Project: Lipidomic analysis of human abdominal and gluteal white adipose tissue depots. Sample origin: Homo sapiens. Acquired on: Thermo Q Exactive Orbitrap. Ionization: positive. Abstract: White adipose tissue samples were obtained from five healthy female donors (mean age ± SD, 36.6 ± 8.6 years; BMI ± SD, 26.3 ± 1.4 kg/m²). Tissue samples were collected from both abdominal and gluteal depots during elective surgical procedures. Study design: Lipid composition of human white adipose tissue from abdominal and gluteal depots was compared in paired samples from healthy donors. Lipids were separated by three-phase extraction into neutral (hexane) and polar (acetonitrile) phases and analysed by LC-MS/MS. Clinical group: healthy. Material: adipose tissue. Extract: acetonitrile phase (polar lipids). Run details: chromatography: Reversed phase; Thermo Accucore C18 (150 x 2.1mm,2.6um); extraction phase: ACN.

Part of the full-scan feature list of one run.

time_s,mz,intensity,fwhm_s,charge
604,900.505,2.8e5,13,-
604,933.517,2.1e5,11,-
604,906.499,2.0e5,13,-
604,526.363,1.5e5,649,2
604,864.765,1.3e5,83,-
604,281.175,8.1e4,46,-
604,369.888,7.7e4,19,-
604,432.332,6.7e4,19,-
607,698.511,4.6e5,11,1
607,522.598,3.9e5,19,1
607,858.521,1.9e5,16,-
607,923.488,1.1e5,16,-
607,269.248,9.6e4,155,-
607,259.133,8.6e4,46,-
610,776.545,2.7e5,19,1
610,739.575,1.4e5,11,-
610,339.289,1.3e5,60,-
610,483.342,9.3e4,33,-
610,818.567,8.4e4,19,-
612,700.574,2.3e5,11,-
612,519.439,1.9e5,35,-
612,756.591,1.3e5,27,-
612,433.332,9.8e4,30,-
612,798.588,9.1e4,11,-
612,424.898,7.6e4,11,-
615,306.852,9.1e4,13,-
615,437.875,9.1e4,11,-
615,290.867,8.6e4,30,-
618,730.572,2.9e5,22,1
618,764.521,2.3e5,14,1
618,515.892,1.4e5,35,-
620,738.506,5.3e5,11,1
620,792.492,3.3e5,11,-
620,882.559,2.6e5,14,-
620,833.589,2.2e5,30,-
620,760.488,2.2e5,11,-
620,804.589,1.5e5,30,-
620,394.302,1.1e5,43,-
620,421.336,9.6e4,43,-
620,371.327,9.4e4,105,-
620,311.929,7.9e4,33,-
620,422.882,7.7e4,27,-
620,270.279,7.2e4,22,-
620,257.190,6.3e4,19,-
623,776.098,5.3e5,11,-
623,860.571,4.7e5,14,1
623,531.487,4.7e5,11,-
623,778.074,3.1e5,14,-
623,265.180,7.5e4,22,-
623,306.243,6.1e4,27,-
626,794.567,3.8e5,11,-
626,911.571,3.6e5,16,1
626,753.706,2.4e5,16,-
626,751.602,2.3e5,16,-
626,924.529,1.9e5,14,-
626,873.532,1.6e5,14,-
626,846.517,1.1e5,14,-
626,979.557,1.1e5,11,-
626,442.302,1.0e5,27,-
626,356.910,1.0e5,35,-
626,362.290,7.8e4,27,-
629,712.526,4.8e5,16,1
629,822.601,1.3e5,22,-
629,835.556,9.9e4,14,-
631,473.399,4.8e5,16,1
631,294.241,1.1e5,70,-
631,531.442,1.0e5,22,-
631,408.230,9.2e4,35,-
631,272.945,9.1e4,30,-
631,372.136,8.7e4,43,-
631,257.100,7.2e4,24,-
634,546.487,2.3e5,19,-
634,634.877,1.5e5,321,-
634,805.556,1.3e5,13,-
634,739.575,1.3e5,16,-
634,511.356,1.3e5,13,-
634,436.871,1.2e5,46,-
634,682.365,1.2e5,33,-
634,425.135,1.2e5,35,-
634,385.179,1.0e5,27,-
634,822.755,9.9e4,14,-
634,455.314,8.7e4,35,-
634,404.301,8.0e4,22,-
637,884.573,1.4e5,11,-
637,556.531,1.0e5,11,3
637,647.487,8.5e4,16,-
637,424.897,8.4e4,11,-
639,533.455,2.4e5,19,-
639,659.288,1.5e5,167,-
642,638.610,5.0e5,16,1
642,561.450,3.7e5,13,-
642,858.560,2.8e5,16,1
642,742.665,2.6e5,19,-
642,900.531,2.4e5,14,-
642,862.492,2.3e5,13,-
642,714.539,1.7e5,11,-
642,822.516,1.3e5,16,-
642,850.537,1.0e5,16,-
642,263.237,1.0e5,30,-
645,593.419,5.0e5,19,1
645,836.480,5.0e5,14,1
645,794.570,3.8e5,13,-
645,587.466,3.2e5,27,1
645,583.511,2.3e5,11,-
645,762.544,2.0e5,13,-
645,826.452,1.6e5,11,-
645,383.316,1.6e5,16,-
645,930.480,1.4e5,13,-
645,511.473,1.2e5,38,-
645,768.647,1.2e5,16,-
645,528.500,1.0e5,38,-
645,670.561,8.4e4,19,-
648,745.494,5.3e5,11,-
648,607.391,4.5e5,11,-
648,668.619,4.1e5,19,1
648,856.507,3.5e5,16,1
648,753.424,3.5e5,11,-
648,904.466,3.1e5,11,-
648,802.574,3.1e5,16,1
648,605.551,3.0e5,11,-
648,924.494,1.5e5,11,-
648,384.773,1.2e5,46,-
648,730.541,1.1e5,19,-
648,781.982,9.4e4,27,-
648,659.985,8.4e4,22,-
650,685.488,2.9e5,24,-
650,856.584,1.9e5,16,-
650,1045.654,1.5e5,11,-
650,502.375,1.5e5,545,-
650,593.945,9.9e4,40,-
650,353.269,9.2e4,75,-
653,640.394,1.2e5,32,-
653,806.606,9.7e4,27,-
656,547.473,2.0e5,16,-
656,436.871,1.3e5,14,-
656,624.849,8.5e4,11,-
658,608.526,3.6e5,14,1
658,613.481,3.4e5,14,-
658,582.511,2.1e5,19,-
658,376.307,1.2e5,580,-
658,408.231,1.1e5,390,-
658,439.316,1.0e5,269,-
658,534.458,7.7e4,11,-
661,812.480,2.5e5,11,-
661,838.628,2.4e5,30,-
661,464.375,8.0e4,16,-
661,340.394,7.2e4,24,-
661,273.185,7.1e4,11,-
661,488.359,6.3e4,11,-
664,730.539,1.5e5,11,-
666,786.525,3.1e5,11,-
666,787.069,1.2e5,11,-
666,294.241,1.1e5,126,-
666,363.294,1.1e5,200,-
666,442.302,8.9e4,16,-
669,550.218,5.2e5,13,1
669,1073.311,4.7e5,11,1
669,1072.310,3.4e5,11,-
669,986.529,3.2e5,19,1
669,365.278,2.0e5,135,-
669,775.073,1.9e5,13,-
669,598.505,1.5e5,21,-
669,731.544,1.1e5,13,-
669,390.322,1.0e5,76,-
669,483.342,9.8e4,43,-
669,269.248,8.4e4,32,-
669,526.865,8.2e4,444,-
672,634.542,3.5e5,19,1
672,783.636,3.1e5,19,1
672,639.497,2.8e5,21,-
672,908.516,2.0e5,13,-
672,902.517,1.8e5,11,1
672,880.538,1.8e5,16,-
672,759.074,1.7e5,11,-
672,935.528,1.5e5,21,-
672,454.293,1.1e5,1299,-
672,330.264,1.1e5,280,-
672,270.215,8.2e4,27,-
672,257.190,7.9e4,22,-
675,848.558,2.8e5,13,1
675,858.599,2.0e5,21,-
675,1054.520,1.3e5,13,-
675,924.496,9.8e4,19,-
677,772.523,4.7e5,13,-
677,546.456,2.5e5,8,-
677,892.529,1.5e5,16,-
677,593.443,1.4e5,245,-
677,735.506,1.1e5,11,-
677,385.179,8.9e4,35,-
680,809.651,4.4e5,27,1
680,758.601,2.6e5,21,-
680,553.391,1.1e5,132,-
680,371.327,9.8e4,51,-
685,766.537,4.0e5,16,-
685,753.590,3.7e5,11,-
688,714.545,5.1e5,13,1
688,782.604,4.3e5,19,1
688,747.572,3.5e5,19,-
688,804.582,1.1e5,11,-
688,821.581,1.1e5,19,-
688,682.365,1.0e5,145,-
688,502.411,8.7e4,19,-
688,615.487,7.6e4,11,-
688,494.354,7.0e4,27,-
691,893.563,4.9e5,13,1
691,944.559,4.6e5,13,1
691,779.606,3.8e5,13,-
691,762.503,3.4e5,13,1
691,880.506,3.3e5,11,-
691,706.575,2.2e5,19,-
691,688.527,1.9e5,16,1
691,476.330,8.8e4,382,-
691,505.391,7.3e4,43,-
693,794.569,4.6e5,13,-
693,866.540,3.3e5,16,-
693,822.634,2.2e5,19,-
693,550.630,1.8e5,27,-
693,948.492,1.5e5,11,-
693,527.405,1.0e5,288,-
693,645.476,8.2e4,67,-
693,277.217,8.0e4,48,-
693,459.303,7.4e4,19,-
696,628.500,8.2e4,35,-
696,488.359,8.1e4,24,-
696,593.944,7.7e4,38,-
696,385.275,7.3e4,21,-
699,686.559,1.8e5,21,-
699,663.496,1.6e5,11,-
699,430.377,1.0e5,16,-
699,390.322,8.4e4,40,-
701,306.852,8.3e4,30,-
701,389.589,7.3e4,30,-
704,774.545,3.2e5,16,-
704,796.526,1.7e5,16,-
704,586.505,1.2e5,11,-
704,374.064,6.1e4,19,-
706,591.461,1.4e5,32,-
706,359.205,5.9e4,16,-
709,788.519,5.3e5,16,1
709,844.609,1.9e5,16,1
709,856.508,1.9e5,11,-
712,298.246,6.0e4,16,-
715,816.593,3.5e5,19,1
715,834.561,2.6e5,16,1
715,568.579,1.7e5,11,-
715,772.544,1.6e5,62,-
715,797.656,1.5e5,32,-
715,282.280,1.0e5,11,-
715,521.659,9.6e4,250,-
715,446.889,8.2e4,30,-
715,838.749,7.4e4,32,-
715,378.901,6.4e4,16,-
717,575.493,3.7e5,13,1
717,483.342,9.1e4,22,-
717,823.640,8.9e4,30,-
717,400.182,8.6e4,234,-
717,572.849,7.9e4,382,-
717,478.845,7.3e4,27,-
717,659.988,6.1e4,16,-
717,409.273,6.1e4,19,-
720,824.618,2.1e5,16,1
720,356.910,8.5e4,320,-
720,637.971,8.2e4,19,-
720,452.235,6.7e4,16,-
723,794.572,2.3e5,11,-
723,733.623,1.7e5,19,1
723,641.838,7.7e4,22,-
723,424.204,6.7e4,27,-
725,1148.329,3.0e5,11,-
725,1146.329,3.0e5,11,-
725,417.302,1.0e5,261,-
725,341.233,6.4e4,57,-
728,818.594,3.2e5,19,1
728,772.520,2.3e5,11,-
728,792.553,1.5e5,11,-
728,670.564,1.4e5,78,-
728,665.513,1.0e5,14,-
728,660.558,8.4e4,11,-
731,745.624,3.9e5,13,-
731,666.641,1.9e5,19,-
731,339.290,1.1e5,255,-
731,464.375,1.1e5,242,-
731,696.580,8.4e4,30,-
731,359.206,6.7e4,414,-
731,376.270,6.2e4,54,-
733,838.633,5.3e5,16,1
733,563.466,3.9e5,11,-
733,864.511,3.7e5,13,-
733,744.172,3.2e5,16,1
733,584.526,2.8e5,16,1
733,814.496,2.4e5,13,-
733,932.499,1.8e5,13,-
733,696.652,1.3e5,13,-
733,701.534,1.1e5,19,-
733,781.983,8.7e4,242,-
733,824.770,7.6e4,24,-
733,363.311,6.7e4,51,-
736,771.637,1.8e5,16,-
736,457.274,6.9e4,261,-
739,966.697,1.7e5,11,-
739,676.527,1.6e5,16,-
741,700.575,9.4e4,40,-
744,732.591,1.6e5,25,1
744,640.394,9.4e4,168,-
744,372.067,6.7e4,97,-
744,284.911,5.4e4,30,-
747,324.218,1.2e5,675,-
747,684.579,9.8e4,49,-
747,483.343,7.2e4,49,-
747,681.998,5.9e4,38,-
750,600.521,4.2e5,38,1
750,796.586,2.9e5,11,-
750,626.537,2.2e5,22,1
750,631.493,1.7e5,19,-
750,574.542,1.2e5,19,-
752,772.521,3.8e5,11,1
752,605.477,3.4e5,27,1
752,939.765,2.7e5,11,1
752,840.512,1.3e5,11,-
752,521.993,1.1e5,215,-
752,424.898,9.6e4,395,-
752,409.273,6.2e4,19,-
752,374.064,5.6e4,46,-
755,934.810,1.6e5,11,1
755,901.639,8.8e4,19,-
755,615.959,7.2e4,95,-
755,306.852,7.0e4,162,-
758,414.184,8.5e4,486,-
761,913.748,1.4e5,11,-
761,375.323,7.5e4,119,-
761,362.291,5.9e4,68,-
763,878.588,3.6e5,19,1
763,772.587,1.3e5,14,-
763,946.575,1.1e5,14,-
763,385.874,7.5e4,283,-
763,865.770,6.2e4,59,-
763,411.120,5.5e4,41,-
766,689.534,1.1e5,54,1
766,291.195,6.0e4,62,-
769,776.557,1.5e5,11,-
769,372.137,1.0e5,523,-
769,798.540,1.0e5,11,-
769,306.243,5.7e4,16,-
771,922.292,4.9e5,11,1
771,283.227,5.9e4,27,-
774,505.391,8.1e4,51,-
774,390.323,6.7e4,111,-
774,257.100,6.0e4,33,-
774,270.215,5.9e4,54,-
777,717.565,2.2e5,19,-
777,858.522,2.0e5,13,-
777,609.594,1.4e5,11,-
777,945.711,1.3e5,22,-
777,712.610,9.2e4,81,-
777,849.608,8.1e4,11,-
777,261.093,7.1e4,73,-
777,647.385,5.9e4,62,-
777,571.932,5.6e4,24,-
777,326.233,5.3e4,22,-
779,875.624,1.6e5,19,-
782,918.697,4.5e5,11,1
782,577.482,1.1e5,11,-
782,255.160,8.1e4,1206,-
785,714.590,1.7e5,16,-
785,619.492,1.3e5,16,-
785,773.549,6.5e4,137,-
785,432.333,5.7e4,22,-
787,475.416,3.7e5,14,-
787,614.536,1.3e5,22,-
787,776.618,1.1e5,22,1
787,531.479,1.1e5,11,-
787,562.521,1.0e5,11,-
787,360.151,6.3e4,38,-
787,314.278,5.4e4,30,-
790,780.592,4.9e5,14,1
790,419.353,1.3e5,14,-
790,426.843,9.1e4,462,-
793,831.697,1.5e5,19,1
793,409.273,5.8e4,35,-
793,298.246,5.6e4,22,-
796,772.545,1.4e5,413,-
796,825.689,1.2e5,19,-
796,341.233,5.6e4,22,-
798,850.672,7.5e4,16,-
798,626.847,5.8e4,33,-
801,272.945,1.2e5,582,-
801,421.336,5.7e4,30,-
804,986.724,4.8e5,11,1
804,846.624,2.3e5,16,1
804,936.707,1.4e5,11,-
806,756.592,1.3e5,16,-
806,504.861,1.0e5,387,-
806,317.886,8.9e4,307,-
806,640.836,5.5e4,14,-
809,802.634,1.6e5,22,1
809,494.831,7.9e4,317,-
809,363.311,5.9e4,35,-
809,285.299,4.8e4,19,-
812,603.524,4.3e5,11,1
812,368.883,2.0e5,473,-
